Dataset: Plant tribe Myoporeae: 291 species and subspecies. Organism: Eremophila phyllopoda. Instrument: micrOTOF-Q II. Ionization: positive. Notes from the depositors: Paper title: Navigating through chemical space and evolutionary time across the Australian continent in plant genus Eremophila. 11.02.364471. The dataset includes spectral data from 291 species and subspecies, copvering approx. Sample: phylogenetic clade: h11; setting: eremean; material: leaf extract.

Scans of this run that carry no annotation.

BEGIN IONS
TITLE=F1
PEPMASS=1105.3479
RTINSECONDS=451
177.053 266
179.070 177
195.065 582
196.070 76
197.079 361
323.109 38
339.113 43
341.122 154
371.109 136
371.162 75
372.115 56
373.128 185
389.121 198
390.123 65
391.139 999
392.145 225
393.133 58
517.185 54
535.197 63
536.151 51
553.194 345
554.206 68
END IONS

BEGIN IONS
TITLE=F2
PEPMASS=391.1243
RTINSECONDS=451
81.080 38
83.048 27
121.065 44
133.065 65
137.059 43
139.074 26
145.028 84
149.060 120
151.073 59
173.060 26
177.055 999
178.055 169
179.069 95
180.069 29
195.067 132
196.063 31
197.086 36
215.187 26
219.070 26
307.094 42
376.303 25
END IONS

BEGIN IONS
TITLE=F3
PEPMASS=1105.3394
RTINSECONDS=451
177.052 290
179.071 127
195.065 576
196.068 108
197.079 335
339.121 60
341.122 117
371.122 87
372.116 48
373.127 318
374.129 113
389.122 155
390.124 74
390.182 57
391.139 999
392.146 248
517.164 53
535.216 54
553.192 224
553.337 64
554.191 67
554.271 82
END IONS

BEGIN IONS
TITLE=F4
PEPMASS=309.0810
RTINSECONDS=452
89.040 99
111.044 65
135.044 177
145.026 181
151.033 52
163.038 999
164.041 109
187.166 46
229.063 55
END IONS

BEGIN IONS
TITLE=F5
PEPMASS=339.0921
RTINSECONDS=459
71.013 58
73.025 77
81.032 165
123.042 240
135.041 90
137.059 158
145.026 264
147.042 55
149.060 95
177.054 999
178.058 107
201.057 77
271.136 54
275.096 52
END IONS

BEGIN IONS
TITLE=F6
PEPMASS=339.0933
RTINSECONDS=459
85.030 34
109.029 45
117.030 34
123.044 232
135.048 60
137.067 32
145.028 199
146.031 35
149.057 85
177.054 999
178.059 60
178.100 56
247.078 39
311.080 41
END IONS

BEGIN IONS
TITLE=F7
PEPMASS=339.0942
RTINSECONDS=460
69.033 43
85.035 37
97.029 57
117.034 65
123.043 203
123.098 30
135.041 63
145.028 225
149.033 34
149.055 69
177.055 999
178.063 161
185.051 40
195.062 73
217.091 30
END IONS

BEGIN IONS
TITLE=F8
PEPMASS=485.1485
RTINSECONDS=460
71.050 235
81.033 58
85.026 425
86.031 55
127.044 53
129.057 108
145.029 72
147.063 125
177.053 999
178.052 100
219.179 62
288.094 66
339.103 151
340.131 59
END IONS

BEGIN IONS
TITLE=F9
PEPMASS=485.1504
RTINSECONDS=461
71.048 260
72.047 42
85.028 250
111.044 36
127.036 46
129.056 177
145.029 46
147.055 36
177.055 999
178.058 102
179.069 63
180.138 41
195.056 34
219.178 55
287.095 62
305.141 37
325.102 37
339.107 131
340.114 34
END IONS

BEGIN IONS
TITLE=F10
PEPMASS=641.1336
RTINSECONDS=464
117.031 31
145.034 38
177.055 999
178.057 104
303.049 131
321.098 78
322.096 23
339.103 87
340.106 24
END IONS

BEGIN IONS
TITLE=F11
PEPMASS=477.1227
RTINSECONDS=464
99.062 43
127.111 61
137.090 54
170.834 46
177.055 999
178.056 157
279.081 56
321.098 120
339.097 71
END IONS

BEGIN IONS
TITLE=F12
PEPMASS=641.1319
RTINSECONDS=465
145.026 28
177.054 999
178.058 97
303.049 144
304.052 21
321.094 64
322.106 28
339.101 118
340.111 22
END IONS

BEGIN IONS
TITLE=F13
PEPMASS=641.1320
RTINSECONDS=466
145.027 67
177.055 999
178.057 107
179.058 21
195.066 29
303.048 144
304.056 29
321.097 96
339.109 109
340.112 32
END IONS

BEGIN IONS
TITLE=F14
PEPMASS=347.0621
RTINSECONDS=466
69.073 144
199.111 110
201.129 146
258.048 173
286.046 440
286.089 191
295.124 144
314.046 557
315.042 195
332.055 999
333.076 229
END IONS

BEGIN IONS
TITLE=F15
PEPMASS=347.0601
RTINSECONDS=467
121.103 88
137.022 96
151.045 99
171.076 161
255.086 100
258.045 219
266.157 125
286.046 831
287.056 111
302.058 79
314.042 986
315.056 111
332.051 999
333.056 185
345.048 94
END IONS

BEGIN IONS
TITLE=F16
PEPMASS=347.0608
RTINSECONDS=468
153.023 44
161.061 54
258.053 258
286.048 651
287.052 120
302.040 48
303.053 53
314.045 717
315.061 138
331.048 98
332.054 999
333.051 169
333.121 48
END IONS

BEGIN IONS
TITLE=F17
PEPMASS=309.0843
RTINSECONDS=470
81.070 34
83.047 119
83.077 50
111.045 34
129.057 36
135.042 63
145.026 84
159.082 31
163.038 999
164.042 132
164.089 40
169.080 35
190.068 44
214.148 31
239.141 38
END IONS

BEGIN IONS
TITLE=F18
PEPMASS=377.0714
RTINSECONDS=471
195.055 128
288.060 276
301.028 151
316.054 271
344.049 490
344.089 360
344.134 214
345.057 292
347.033 167
362.062 999
363.062 329
END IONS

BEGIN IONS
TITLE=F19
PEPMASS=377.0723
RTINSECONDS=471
153.034 67
183.020 89
258.041 64
288.065 137
316.056 673
317.062 112
344.057 430
345.052 121
347.043 106
361.053 74
362.062 999
363.064 219
END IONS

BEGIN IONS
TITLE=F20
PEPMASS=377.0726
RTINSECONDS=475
92.077 57
105.075 58
179.123 57
182.029 66
214.123 53
270.063 57
272.033 57
275.070 59
288.061 211
288.137 55
316.057 435
317.048 122
318.069 65
344.053 500
344.101 171
345.058 72
347.051 91
348.054 63
361.062 55
362.065 999
363.064 260
364.060 113
END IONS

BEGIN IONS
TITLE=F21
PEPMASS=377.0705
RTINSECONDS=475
109.101 68
287.060 69
288.065 210
316.057 480
317.061 92
317.110 76
332.048 70
344.055 423
345.033 88
347.057 119
361.049 86
362.064 999
363.063 236
END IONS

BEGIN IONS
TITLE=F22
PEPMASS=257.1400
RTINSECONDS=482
67.086 83
81.074 90
121.064 84
145.061 121
145.095 95
147.082 149
159.080 201
169.098 77
171.082 999
172.086 124
173.097 216
182.066 108
183.084 104
185.097 121
197.093 237
209.099 75
210.111 95
211.105 94
212.114 92
224.121 140
227.143 226
239.143 256
END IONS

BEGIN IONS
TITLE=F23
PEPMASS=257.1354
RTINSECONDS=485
79.051 89
81.069 131
121.065 87
147.078 163
159.082 277
169.098 84
171.081 999
172.084 189
173.094 163
183.078 110
185.095 85
187.118 96
197.093 300
198.091 88
199.109 133
209.099 83
210.097 124
211.109 192
213.127 109
224.135 147
227.142 95
239.141 182
END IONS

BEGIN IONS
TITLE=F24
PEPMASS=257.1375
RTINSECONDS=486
67.053 87
81.068 216
121.062 103
131.085 132
147.080 184
159.079 284
161.096 86
171.082 999
173.100 291
178.072 102
179.086 153
183.080 127
185.098 126
195.085 154
197.095 310
198.101 101
199.114 202
209.098 97
213.126 115
224.117 198
227.141 215
239.138 261
END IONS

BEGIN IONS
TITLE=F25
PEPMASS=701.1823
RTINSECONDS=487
78.879 56
145.027 51
163.040 999
164.045 95
177.050 355
178.051 65
179.073 115
181.050 97
197.083 73
219.090 69
325.098 282
326.090 68
339.106 96
340.104 64
341.125 85
444.239 56
464.744 71
END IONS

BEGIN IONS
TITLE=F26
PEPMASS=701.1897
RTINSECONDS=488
81.074 28
163.039 999
164.046 67
177.056 249
178.053 48
179.068 213
181.052 97
195.067 25
197.077 86
198.081 34
237.037 23
307.107 45
325.090 221
327.181 23
339.122 36
340.104 27
341.110 33
359.115 28
END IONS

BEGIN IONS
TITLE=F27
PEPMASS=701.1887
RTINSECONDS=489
151.074 24
163.039 999
164.043 79
177.054 169
178.054 25
179.073 123
180.081 27
181.050 106
197.082 21
307.059 22
307.095 25
325.090 206
325.139 66
326.087 51
339.118 30
341.136 30
359.106 26
END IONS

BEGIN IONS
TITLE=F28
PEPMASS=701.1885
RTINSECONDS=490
145.058 22
163.039 999
164.044 102
164.081 23
177.054 259
178.056 53
179.071 207
181.050 128
183.123 22
197.082 34
325.093 211
326.098 45
339.107 24
339.153 35
END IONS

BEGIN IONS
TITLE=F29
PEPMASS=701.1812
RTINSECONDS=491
153.102 23
163.038 999
164.042 79
177.055 187
178.055 29
179.069 165
181.044 115
195.062 39
197.081 66
197.139 23
201.101 25
219.108 47
245.041 23
307.080 28
325.094 177
325.179 31
326.089 37
326.112 44
328.149 29
339.103 59
END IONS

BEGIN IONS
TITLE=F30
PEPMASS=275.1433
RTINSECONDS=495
67.054 101
81.067 160
85.066 94
121.064 174
147.081 279
159.082 353
160.082 91
161.096 87
171.082 999
172.081 81
173.094 352
179.084 92
183.078 94
185.091 138
197.097 283
199.111 110
209.095 86
211.114 121
213.128 137
227.142 318
239.142 416
257.151 111
END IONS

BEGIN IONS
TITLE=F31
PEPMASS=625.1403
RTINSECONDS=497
145.027 105
166.154 52
177.053 999
178.057 198
217.083 52
287.058 350
288.063 229
301.222 57
321.092 56
339.110 250
614.904 63
END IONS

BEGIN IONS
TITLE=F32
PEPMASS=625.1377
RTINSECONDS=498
93.079 49
177.055 999
178.057 220
233.075 49
235.105 69
271.129 59
287.054 507
288.052 81
303.044 64
322.111 60
339.107 398
END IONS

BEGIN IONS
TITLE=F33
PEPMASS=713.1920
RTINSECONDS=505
163.037 102
177.054 999
177.132 28
178.056 96
195.068 50
317.222 21
321.090 21
322.104 24
337.167 22
339.106 169
340.119 45
358.091 20
430.770 20
END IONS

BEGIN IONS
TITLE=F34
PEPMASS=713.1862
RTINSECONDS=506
163.038 100
167.068 25
177.055 999
178.056 57
195.061 38
321.100 75
339.110 151
340.138 35
358.088 20
END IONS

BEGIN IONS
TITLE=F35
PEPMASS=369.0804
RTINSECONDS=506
97.031 45
117.080 64
121.027 48
135.047 134
149.022 999
150.028 104
150.082 55
151.035 164
158.063 43
161.053 68
189.055 145
190.058 48
217.041 51
309.072 87
339.082 412
340.089 65
END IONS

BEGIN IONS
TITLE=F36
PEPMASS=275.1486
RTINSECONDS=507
69.067 34
81.071 81
105.071 37
121.065 98
133.099 107
135.082 47
146.072 55
147.078 95
159.078 240
160.085 36
161.096 999
162.103 89
171.079 174
172.089 42
173.096 153
175.113 148
185.099 58
187.109 36
197.089 47
213.126 170
239.142 54
257.154 42
END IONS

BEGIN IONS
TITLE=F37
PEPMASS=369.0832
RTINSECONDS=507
93.035 36
123.045 49
135.044 87
149.024 999
150.026 112
151.037 229
161.058 60
167.096 28
189.056 128
216.143 30
217.050 64
245.141 32
291.083 34
297.233 30
309.076 73
309.258 30
310.074 35
339.084 344
340.080 117
END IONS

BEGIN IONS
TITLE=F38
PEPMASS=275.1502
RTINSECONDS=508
83.050 61
85.064 54
91.050 50
105.071 48
121.066 100
133.099 41
135.079 42
146.073 88
147.080 87
159.080 201
160.082 69
161.097 999
162.098 150
171.078 105
173.097 142
175.113 164
185.095 47
187.109 46
197.096 52
198.106 49
213.124 81
239.143 48
END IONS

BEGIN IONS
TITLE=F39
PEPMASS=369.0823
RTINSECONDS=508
123.039 27
135.045 77
149.023 999
150.025 40
151.039 156
151.100 29
161.066 50
189.055 137
190.053 20
217.048 86
235.069 20
309.072 82
321.085 22
321.159 22
339.089 251
340.086 72
END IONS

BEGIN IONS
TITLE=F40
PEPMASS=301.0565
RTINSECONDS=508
123.008 131
131.085 114
145.099 129
168.018 123
168.992 116
191.153 158
197.118 114
239.099 112
271.056 129
286.049 999
286.093 287
287.048 280
299.048 110
END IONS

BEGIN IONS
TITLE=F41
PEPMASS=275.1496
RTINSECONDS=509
69.066 43
81.069 38
83.047 80
101.059 58
105.071 61
121.069 29
133.103 112
135.081 46
146.072 70
147.085 60
148.086 29
159.084 123
161.096 999
162.100 113
169.101 31
171.076 79
173.093 148
175.114 97
183.106 36
211.114 30
227.140 44
239.142 44
END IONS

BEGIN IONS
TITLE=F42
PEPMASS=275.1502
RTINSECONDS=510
83.047 50
91.055 29
101.063 54
105.069 60
119.086 29
121.064 59
133.102 63
146.075 54
147.079 95
159.081 172
160.087 32
161.096 999
162.096 110
171.082 37
173.097 110
175.111 106
197.098 27
201.098 29
201.132 34
213.132 58
224.111 25
239.143 66
END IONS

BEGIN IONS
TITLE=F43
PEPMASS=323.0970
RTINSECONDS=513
85.027 23
117.035 63
129.073 30
145.028 263
146.032 38
149.054 37
163.040 47
177.054 999
178.056 169
179.062 26
198.150 20
END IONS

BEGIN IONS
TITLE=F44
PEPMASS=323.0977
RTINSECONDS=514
83.047 24
111.045 24
117.033 42
137.058 32
145.027 273
146.030 47
149.061 47
163.037 27
163.060 56
177.055 999
178.055 113
247.065 24
258.066 25
END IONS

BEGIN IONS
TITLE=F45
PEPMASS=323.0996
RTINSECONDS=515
83.047 57
85.026 29
87.034 29
99.055 29
111.043 35
117.037 59
121.073 25
137.058 31
145.028 422
146.028 46
148.850 24
149.057 36
163.038 121
177.054 999
178.059 148
205.051 24
231.059 34
231.098 26
248.067 30
285.161 34
END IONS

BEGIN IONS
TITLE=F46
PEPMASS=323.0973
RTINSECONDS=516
77.039 41
83.049 71
99.043 38
111.045 45
117.034 77
137.058 45
145.030 369
146.035 39
149.061 55
163.041 103
177.057 999
178.058 129
END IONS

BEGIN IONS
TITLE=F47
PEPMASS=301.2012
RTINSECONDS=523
69.068 71
71.049 124
109.102 108
121.064 51
127.110 105
128.117 51
135.080 68
159.080 67
159.117 54
161.095 999
162.099 109
173.095 67
175.110 106
175.154 52
179.080 67
185.092 107
199.123 82
203.157 63
213.144 53
214.150 54
227.140 50
228.173 64
END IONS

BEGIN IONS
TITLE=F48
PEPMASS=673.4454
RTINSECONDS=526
111.125 54
127.113 166
161.099 123
163.092 52
175.110 89
177.124 78
203.144 127
273.217 67
273.300 54
283.207 566
284.216 148
301.218 999
302.212 163
312.304 84
END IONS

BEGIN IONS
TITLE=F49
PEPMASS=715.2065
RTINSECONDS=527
163.036 157
164.042 72
177.055 999
178.059 161
179.070 163
197.079 37
325.084 92
339.108 190
340.101 71
350.814 36
359.243 26
END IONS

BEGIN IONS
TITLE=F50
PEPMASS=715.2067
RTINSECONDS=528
151.070 21
163.039 241
177.055 999
178.057 153
179.071 84
180.073 32
195.064 35
196.066 27
197.088 23
321.095 33
323.113 23
325.102 25
339.106 184
340.106 41
END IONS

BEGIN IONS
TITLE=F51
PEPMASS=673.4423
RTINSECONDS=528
109.101 85
127.110 238
161.097 131
177.084 43
203.146 37
204.143 38
273.222 105
283.205 699
284.213 85
301.214 999
302.219 300
305.226 36
329.308 48
329.362 39
337.235 80
450.101 44
END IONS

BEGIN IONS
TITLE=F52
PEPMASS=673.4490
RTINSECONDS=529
109.101 54
123.119 47
124.136 39
127.113 200
161.097 206
175.112 40
177.095 33
185.107 49
203.146 89
228.160 35
273.219 63
283.206 765
284.206 200
301.217 999
302.219 186
320.263 35
529.825 40
END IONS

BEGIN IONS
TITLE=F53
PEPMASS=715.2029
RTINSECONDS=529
145.027 27
163.040 182
164.046 40
177.054 999
178.058 145
179.068 159
181.052 37
195.066 44
197.093 28
309.057 24
325.096 43
339.111 190
339.224 37
340.110 50
341.109 29
437.326 26
END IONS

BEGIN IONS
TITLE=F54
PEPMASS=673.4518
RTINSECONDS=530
111.118 35
127.109 176
159.084 61
161.104 195
175.111 68
189.145 37
203.147 47
227.138 79
266.084 35
273.223 76
283.207 774
284.210 164
285.202 43
301.214 999
302.216 211
303.232 47
311.291 51
319.216 32
337.270 46
END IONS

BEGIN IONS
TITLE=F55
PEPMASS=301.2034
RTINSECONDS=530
67.054 57
69.072 39
71.048 56
105.068 38
109.101 90
121.060 67
123.118 33
127.110 77
133.105 32
135.076 32
147.083 31
159.080 108
161.096 999
162.100 116
173.095 99
175.110 94
185.094 56
187.116 49
199.115 53
213.123 36
215.143 51
227.139 74
END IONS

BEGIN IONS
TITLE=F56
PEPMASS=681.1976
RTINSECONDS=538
149.053 45
167.033 48
177.056 999
177.148 59
178.058 140
317.246 49
321.105 76
325.172 42
339.104 221
END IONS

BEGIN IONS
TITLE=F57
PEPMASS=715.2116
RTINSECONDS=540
99.048 48
163.041 999
164.039 59
177.053 166
178.073 85
179.068 116
181.063 48
192.031 46
197.084 102
307.085 49
325.093 231
344.201 49
451.107 43
END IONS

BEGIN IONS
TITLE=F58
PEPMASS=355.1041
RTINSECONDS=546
83.050 37
135.043 999
136.044 108
137.059 309
143.044 36
151.036 244
161.144 30
173.096 34
175.130 31
177.048 70
188.118 41
199.128 29
203.067 34
205.087 55
309.181 32
325.112 85
END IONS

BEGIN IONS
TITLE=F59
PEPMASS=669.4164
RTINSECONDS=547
109.100 54
123.117 35
159.082 81
161.095 58
171.081 37
175.114 32
185.097 32
189.127 53
199.112 47
213.127 37
225.127 127
239.145 30
241.161 30
243.135 166
244.139 31
261.145 30
281.190 577
282.193 122
299.200 999
300.203 207
317.211 311
318.213 82
END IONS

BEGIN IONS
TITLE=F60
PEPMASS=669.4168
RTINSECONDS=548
109.100 40
123.116 30
159.080 82
161.096 29
171.082 29
173.094 54
175.110 39
185.097 28
189.127 52
199.113 28
211.110 29
213.129 41
225.126 122
231.138 39
243.138 146
269.186 33
281.189 561
282.191 124
299.200 999
300.204 197
317.212 331
318.218 46
END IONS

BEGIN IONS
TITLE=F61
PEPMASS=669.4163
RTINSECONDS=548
109.102 41
123.116 39
159.080 63
161.094 50
171.080 37
173.094 47
175.112 54
185.099 34
189.127 45
213.129 39
215.140 35
225.130 101
239.141 26
241.158 32
243.137 130
244.142 27
281.189 562
282.194 102
299.201 999
300.207 193
317.211 308
318.213 66
END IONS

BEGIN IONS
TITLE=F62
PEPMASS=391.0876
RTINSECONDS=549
183.042 32
299.057 23
302.076 117
303.077 25
315.095 24
327.053 25
330.072 269
331.075 56
333.060 32
345.060 50
347.088 25
358.067 381
359.073 106
360.065 28
361.055 87
362.061 29
375.071 111
376.076 999
377.079 221
378.081 64
END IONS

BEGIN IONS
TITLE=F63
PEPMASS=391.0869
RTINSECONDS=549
181.051 26
302.078 148
302.123 43
303.089 23
330.073 314
331.081 83
333.081 26
345.060 25
346.068 30
358.069 262
359.075 82
360.073 21
361.063 64
375.073 125
376.079 999
377.082 182
378.079 30
END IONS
